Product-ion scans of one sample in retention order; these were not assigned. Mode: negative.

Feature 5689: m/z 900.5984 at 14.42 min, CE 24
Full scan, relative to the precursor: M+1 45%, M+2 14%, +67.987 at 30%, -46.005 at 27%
Peak	m/z (Th)	Intensity
1	71.8813	14
2	92.0729	41
3	92.0779	14
4	112.9845	58
5	127.0002	57
6	133.9796	12
7	137.0888	12
8	141.0162	100
9	305.2495	19
10	412.2176	16
11	433.7375	15
12	750.5383	17

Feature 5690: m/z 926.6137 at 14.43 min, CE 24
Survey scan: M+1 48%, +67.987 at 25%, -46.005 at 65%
Peak	m/z (Th)	Intensity
1	83.0235	18
2	84.0702	20
3	112.9848	45
4	116.0774	17
5	127.0005	21
6	141.0165	100
7	156.0275	20
8	175.1055	19
9	303.2348	28
10	329.2510	37
11	599.0701	20
12	611.1014	19
13	749.4539	22
14	776.5582	31

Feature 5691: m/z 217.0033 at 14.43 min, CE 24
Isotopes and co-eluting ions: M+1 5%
Peak	m/z (Th)	Intensity
1	52.9481	18
2	55.0750	15
3	59.0125	100
4	61.9871	90
5	83.0242	16
6	124.8721	17
7	128.9527	19
8	170.8872	20
9	171.8851	50
10	174.9920	31
11	215.0101	89
12	215.0513	29
13	217.0033	55

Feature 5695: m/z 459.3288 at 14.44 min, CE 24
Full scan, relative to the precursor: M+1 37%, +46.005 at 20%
Peak	m/z (Th)	Intensity
1	51.0373	4
2	92.0716	4
3	92.0773	7
4	94.9675	3
5	112.9708	3
6	120.8467	3
7	174.8757	3
8	206.1772	4
9	389.2620	3
10	445.5105	3
11	459.3285	100

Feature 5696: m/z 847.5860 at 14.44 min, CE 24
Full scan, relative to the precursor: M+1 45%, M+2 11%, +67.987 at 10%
Peak	m/z (Th)	Intensity
1	61.9870	100
2	65.8920	3
3	66.0343	3
4	89.0232	4
5	92.0743	11
6	252.8008	4
7	253.2182	6
8	255.2333	4
9	279.2343	12
10	280.2361	6
11	281.2495	25
12	282.2531	22
13	283.2637	10
14	284.2666	4
15	330.2552	4
16	558.2684	3
17	771.5723	7
18	772.5815	5

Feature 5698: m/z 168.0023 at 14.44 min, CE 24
Peak	m/z (Th)	Intensity
1	59.0124	15
2	61.9871	77
3	83.0239	100
4	84.0272	6
5	86.8647	4
6	92.0760	12
7	93.0809	5
8	125.0966	5
9	139.1368	5
10	139.1487	4
11	157.1241	4

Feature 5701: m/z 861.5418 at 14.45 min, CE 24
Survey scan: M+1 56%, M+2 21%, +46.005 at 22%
Peak	m/z (Th)	Intensity
1	61.9871	91
2	63.9104	14
3	70.9766	16
4	85.0487	18
5	92.0730	47
6	102.9553	20
7	127.0001	34
8	149.0648	18
9	168.0426	51
10	329.2507	97
11	330.2529	22
12	331.2670	20
13	799.6716	100
14	800.6815	92
15	801.6577	27

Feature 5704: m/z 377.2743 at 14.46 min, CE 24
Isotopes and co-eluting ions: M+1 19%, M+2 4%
Peak	m/z (Th)	Intensity
1	61.9870	58
2	77.0684	61
3	92.0759	100
4	100.0659	66
5	139.1676	66
6	261.2686	73
7	366.8135	75

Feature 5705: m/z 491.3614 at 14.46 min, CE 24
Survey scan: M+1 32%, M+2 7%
Peak	m/z (Th)	Intensity
1	92.0756	100
2	97.2668	58
3	102.5111	63
4	154.6311	62
5	377.9942	67

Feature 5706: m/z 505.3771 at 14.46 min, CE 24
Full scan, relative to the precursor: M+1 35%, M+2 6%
Peak	m/z (Th)	Intensity
1	59.0125	100
2	61.9870	3
3	92.0749	6
4	445.3539	12
5	459.3281	11
6	460.3328	4

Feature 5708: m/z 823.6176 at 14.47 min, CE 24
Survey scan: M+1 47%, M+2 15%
Peak	m/z (Th)	Intensity
1	61.9871	100
2	279.2337	6
3	281.2491	9

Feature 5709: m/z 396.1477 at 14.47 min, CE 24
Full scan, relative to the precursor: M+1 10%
Peak	m/z (Th)	Intensity
1	54.9200	7
2	61.9869	36
3	66.8978	7
4	92.0736	26
5	103.0049	9
6	136.9298	9
7	286.3205	10
8	311.1693	100
9	312.1736	27
10	326.1877	10
11	339.2031	13
12	350.3145	9

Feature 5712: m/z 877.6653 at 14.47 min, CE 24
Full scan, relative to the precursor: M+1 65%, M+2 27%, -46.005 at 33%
Peak	m/z (Th)	Intensity
1	61.9870	100
2	116.9278	22
3	116.9710	26
4	210.8800	21
5	329.2489	25
6	593.8632	18
7	692.4166	22
8	741.6112	30
9	870.5718	20
10	871.7893	23

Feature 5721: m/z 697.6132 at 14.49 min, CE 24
Peak	m/z (Th)	Intensity
1	53.9136	6
2	59.0269	7
3	61.9871	100
4	92.0722	22
5	279.2341	41
6	505.3211	32
7	506.3219	12
8	637.4153	11

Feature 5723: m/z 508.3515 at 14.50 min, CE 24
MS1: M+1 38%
Peak	m/z (Th)	Intensity
1	59.0125	67
2	59.9230	8
3	59.9342	8
4	61.9871	100
5	92.0764	34
6	108.0802	10
7	122.1357	8
8	149.8223	10
9	211.9781	9
10	342.8409	13
11	461.9340	10

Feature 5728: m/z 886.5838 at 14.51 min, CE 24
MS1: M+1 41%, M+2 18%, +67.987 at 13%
Peak	m/z (Th)	Intensity
1	61.9869	11
2	92.0722	11
3	92.0771	9
4	112.9847	20
5	117.1066	6
6	127.0003	100
7	138.1192	7
8	242.8688	6
9	281.2493	10
10	303.2324	8
11	507.7227	7
12	511.2380	8
13	636.3297	9
14	690.9760	7

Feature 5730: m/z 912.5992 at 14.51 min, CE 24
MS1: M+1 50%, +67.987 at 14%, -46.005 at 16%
Peak	m/z (Th)	Intensity
1	86.0164	8
2	90.9824	7
3	92.0737	13
4	95.0982	8
5	127.0004	100
6	146.9658	10
7	274.8508	8
8	329.1853	10

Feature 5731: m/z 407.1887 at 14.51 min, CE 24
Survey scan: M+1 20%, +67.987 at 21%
Peak	m/z (Th)	Intensity
1	72.8877	14
2	92.0721	33
3	146.8524	15
4	186.9802	14
5	325.1857	78
6	326.1880	20
7	339.2012	100
8	340.2052	25
9	357.0374	15
10	403.1318	14

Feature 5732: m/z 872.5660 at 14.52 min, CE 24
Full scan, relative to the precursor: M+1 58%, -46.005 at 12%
Peak	m/z (Th)	Intensity
1	61.9869	46
2	83.0239	13
3	92.0725	22
4	112.9846	100
5	127.0004	38
6	279.2338	29
7	281.2488	22
8	283.2661	15
9	305.2501	20
10	417.3881	12
11	659.0018	13
12	799.6696	70

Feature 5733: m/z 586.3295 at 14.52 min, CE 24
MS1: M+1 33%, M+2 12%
Peak	m/z (Th)	Intensity
1	61.9870	100
2	82.0668	9
3	255.2336	11
4	442.6818	9

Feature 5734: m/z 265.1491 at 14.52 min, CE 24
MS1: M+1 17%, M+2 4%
Peak	m/z (Th)	Intensity
1	58.0453	8
2	61.9871	17
3	85.9989	10
4	96.9589	15
5	112.9848	15
6	180.0340	10
7	196.8741	9
8	255.0396	10
9	265.1485	100

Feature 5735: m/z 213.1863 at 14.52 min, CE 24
Peak	m/z (Th)	Intensity
1	59.0124	32
2	61.9871	79
3	83.0240	13
4	124.9579	29
5	129.9749	15
6	144.9969	12
7	162.8854	12
8	168.9890	34
9	180.0334	38
10	197.9912	42
11	213.1861	100

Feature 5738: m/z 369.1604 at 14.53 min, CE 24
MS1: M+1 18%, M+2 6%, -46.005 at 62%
Peak	m/z (Th)	Intensity
1	61.9870	78
2	92.0730	64
3	187.9010	30
4	311.1699	100
5	348.3688	32

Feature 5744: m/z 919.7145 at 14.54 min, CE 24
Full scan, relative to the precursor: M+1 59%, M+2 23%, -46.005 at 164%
Peak	m/z (Th)	Intensity
1	92.0744	60
2	115.9196	82
3	146.9654	42
4	158.9745	44
5	214.1015	26
6	508.4291	28
7	516.4411	29
8	592.0194	33
9	599.0200	31
10	741.6053	100
11	742.6049	68

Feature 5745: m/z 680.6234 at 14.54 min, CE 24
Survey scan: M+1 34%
Peak	m/z (Th)	Intensity
1	78.0827	38
2	83.0236	100
3	85.9392	49
4	92.0755	88
5	141.8960	51
6	263.1673	57
7	346.9623	51

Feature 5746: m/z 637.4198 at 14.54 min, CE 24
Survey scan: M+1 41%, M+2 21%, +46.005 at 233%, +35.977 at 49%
Peak	m/z (Th)	Intensity
1	78.0245	27
2	112.9842	28
3	292.7943	27
4	505.3237	100
5	506.3252	56
6	543.5418	27

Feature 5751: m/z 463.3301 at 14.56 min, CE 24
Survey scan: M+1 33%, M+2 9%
Peak	m/z (Th)	Intensity
1	52.9198	5
2	59.0125	100
3	61.9870	33
4	61.9898	5
5	85.1097	6
6	92.0735	17
7	269.0333	6
8	356.4250	6
9	403.3091	6

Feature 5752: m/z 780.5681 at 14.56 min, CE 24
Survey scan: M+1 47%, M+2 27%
Peak	m/z (Th)	Intensity
1	61.9871	100
2	128.8512	6
3	209.0546	6
4	255.2344	38
5	256.2376	14
6	257.0244	7
7	279.2328	9
8	329.2498	19
9	330.2534	14
10	331.2584	9
11	636.5094	7

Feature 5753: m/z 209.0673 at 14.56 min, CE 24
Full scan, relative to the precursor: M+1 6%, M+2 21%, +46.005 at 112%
Peak	m/z (Th)	Intensity
1	59.0126	17
2	61.9868	19
3	67.0162	10
4	74.0541	10
5	76.9688	28
6	92.0761	11
7	107.9245	16
8	116.8872	12
9	117.9460	20
10	119.9616	36
11	127.0006	19
12	162.9323	12
13	163.9520	15
14	164.8951	22
15	164.9595	11
16	183.1159	11
17	189.8982	12
18	191.0562	24
19	200.1400	12
20	201.9055	12
21	204.1742	12
22	207.0118	33
23	209.0662	100

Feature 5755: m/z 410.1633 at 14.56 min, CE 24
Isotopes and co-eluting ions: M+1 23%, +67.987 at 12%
Peak	m/z (Th)	Intensity
1	61.9869	11
2	65.8957	9
3	68.0073	9
4	92.0711	15
5	92.0765	20
6	325.1849	100
7	326.1875	29
8	385.6648	11

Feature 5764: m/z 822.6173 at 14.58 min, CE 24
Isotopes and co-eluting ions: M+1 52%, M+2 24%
Peak	m/z (Th)	Intensity
1	61.9871	100
2	281.2496	9
3	282.2527	4

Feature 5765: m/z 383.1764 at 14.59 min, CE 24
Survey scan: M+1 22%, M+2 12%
Peak	m/z (Th)	Intensity
1	59.0126	100
2	240.8354	9
3	297.1548	31
4	298.1592	10
5	323.1523	41
6	324.1545	10
7	325.1855	18

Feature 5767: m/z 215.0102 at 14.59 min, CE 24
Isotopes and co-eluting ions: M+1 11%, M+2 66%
Peak	m/z (Th)	Intensity
1	59.0124	26
2	61.9871	66
3	92.0731	25
4	117.9883	13
5	124.9573	14
6	126.9550	14
7	154.9469	16
8	197.9932	12
9	213.1497	36
10	213.1857	100
11	215.0094	85

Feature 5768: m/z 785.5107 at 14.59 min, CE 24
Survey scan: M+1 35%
Peak	m/z (Th)	Intensity
1	61.9870	52
2	64.9849	10
3	72.0813	10
4	134.0446	10
5	210.1985	12
6	229.8843	12
7	253.2202	15
8	279.2345	13
9	281.2497	100
10	282.2523	24
11	328.8757	11
12	348.8485	13
13	639.0618	12

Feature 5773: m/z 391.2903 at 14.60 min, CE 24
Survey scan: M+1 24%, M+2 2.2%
Peak	m/z (Th)	Intensity
1	59.0125	100

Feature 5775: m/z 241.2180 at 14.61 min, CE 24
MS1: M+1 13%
Peak	m/z (Th)	Intensity
1	59.0125	31
2	61.9870	36
3	92.0726	9
4	92.0775	7
5	106.0315	6
6	171.8297	6
7	239.2039	7
8	241.2177	100

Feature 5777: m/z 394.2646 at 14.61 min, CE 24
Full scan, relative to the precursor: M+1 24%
Peak	m/z (Th)	Intensity
1	57.0514	7
2	59.0125	100
3	60.0158	11
4	60.8994	7
5	61.9870	51
6	92.0750	13
7	282.0109	9
8	285.9179	10
9	311.1689	73
10	312.1720	15
11	325.1852	66
12	326.1904	12

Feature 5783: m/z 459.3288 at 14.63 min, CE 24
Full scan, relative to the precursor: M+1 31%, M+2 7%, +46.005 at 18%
Peak	m/z (Th)	Intensity
1	51.0375	5
2	92.0747	12
3	233.2583	4
4	386.2027	4
5	428.8586	4
6	459.3284	100

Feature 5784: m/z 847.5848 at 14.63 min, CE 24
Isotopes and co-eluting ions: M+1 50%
Peak	m/z (Th)	Intensity
1	61.9870	100
2	83.0238	8
3	126.9998	8
4	158.1642	6
5	280.2394	7
6	281.2501	40
7	282.2526	19
8	297.8067	7
9	329.2483	9
10	530.3155	6
11	771.5698	8
12	788.6716	6

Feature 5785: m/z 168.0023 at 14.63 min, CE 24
Peak	m/z (Th)	Intensity
1	59.0125	15
2	60.0283	4
3	61.9870	73
4	83.0238	100
5	92.0745	17
6	111.9201	4
7	125.1515	4

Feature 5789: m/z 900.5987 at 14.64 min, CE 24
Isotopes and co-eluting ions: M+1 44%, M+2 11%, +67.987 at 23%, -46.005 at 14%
Peak	m/z (Th)	Intensity
1	73.9475	15
2	99.1160	16
3	112.9845	37
4	127.0009	100
5	141.0158	66
6	301.8110	16
7	386.0170	18

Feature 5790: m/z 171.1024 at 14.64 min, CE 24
Peak	m/z (Th)	Intensity
1	57.0090	8
2	59.0124	53
3	61.9870	26
4	71.0487	15
5	89.0231	36
6	95.0560	10
7	127.1118	31
8	154.9462	11
9	168.8361	27
10	168.9885	21
11	171.1022	100

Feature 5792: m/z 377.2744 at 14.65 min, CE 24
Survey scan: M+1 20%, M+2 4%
Peak	m/z (Th)	Intensity
1	61.9869	79
2	63.0862	61
3	92.0732	100
4	174.8582	62

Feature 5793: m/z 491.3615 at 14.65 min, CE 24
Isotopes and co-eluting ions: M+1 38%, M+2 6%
Peak	m/z (Th)	Intensity
1	52.6016	37
2	56.1151	42
3	57.3198	39
4	74.2592	49
5	92.0753	100
6	104.8331	52
7	109.5689	50
8	118.0827	49
9	154.4924	54
10	218.9393	49
11	282.3737	53

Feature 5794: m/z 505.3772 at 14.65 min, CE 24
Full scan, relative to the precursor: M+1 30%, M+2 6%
Peak	m/z (Th)	Intensity
1	59.0125	100
2	92.0746	4
3	445.3538	10
4	459.3288	14
5	460.3360	5

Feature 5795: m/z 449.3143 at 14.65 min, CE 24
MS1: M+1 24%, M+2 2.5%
Peak	m/z (Th)	Intensity
1	70.9071	32
2	71.9052	33
3	92.0735	100
4	92.0788	39
5	146.9647	47
6	269.0371	36
7	344.8846	43
8	396.3844	34
9	420.7545	43

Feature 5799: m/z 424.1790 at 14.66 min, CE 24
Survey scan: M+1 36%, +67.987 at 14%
Peak	m/z (Th)	Intensity
1	61.9869	45
2	92.0728	24
3	92.0774	15
4	144.1377	13
5	339.2010	100

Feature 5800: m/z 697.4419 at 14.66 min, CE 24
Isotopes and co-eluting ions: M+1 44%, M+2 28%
Peak	m/z (Th)	Intensity
1	61.9871	39
2	62.0012	23
3	92.0723	42
4	92.0774	47
5	131.1116	26
6	143.1890	23
7	209.1753	26
8	279.2335	85
9	505.3212	100
10	506.3212	53
11	686.6761	29

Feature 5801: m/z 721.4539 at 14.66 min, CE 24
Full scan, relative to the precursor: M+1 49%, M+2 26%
Peak	m/z (Th)	Intensity
1	83.0239	100
2	303.2345	24
3	425.0278	17
4	488.8609	20
5	516.5541	18
6	660.2843	23

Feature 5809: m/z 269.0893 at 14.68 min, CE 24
Peak	m/z (Th)	Intensity
1	59.0125	100
2	92.0711	22
3	92.0771	26
4	209.0665	16
5	237.2715	11
6	254.0950	10
7	267.2342	29

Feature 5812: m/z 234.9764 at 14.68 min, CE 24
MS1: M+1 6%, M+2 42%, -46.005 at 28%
Peak	m/z (Th)	Intensity
1	59.0125	100
2	160.8927	5
3	175.9608	4
4	191.9836	6
5	202.9395	4
6	207.9530	7
7	233.1555	3
8	234.9751	4

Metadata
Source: Homo sapiens
MS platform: Thermo Q Exactive Orbitrap
Study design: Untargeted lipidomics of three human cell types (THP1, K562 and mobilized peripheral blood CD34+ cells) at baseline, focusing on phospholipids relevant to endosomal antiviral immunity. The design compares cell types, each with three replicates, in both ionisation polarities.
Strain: THP1
Material: cultured cells
Genotype: IFITM3 overexpression
Sample: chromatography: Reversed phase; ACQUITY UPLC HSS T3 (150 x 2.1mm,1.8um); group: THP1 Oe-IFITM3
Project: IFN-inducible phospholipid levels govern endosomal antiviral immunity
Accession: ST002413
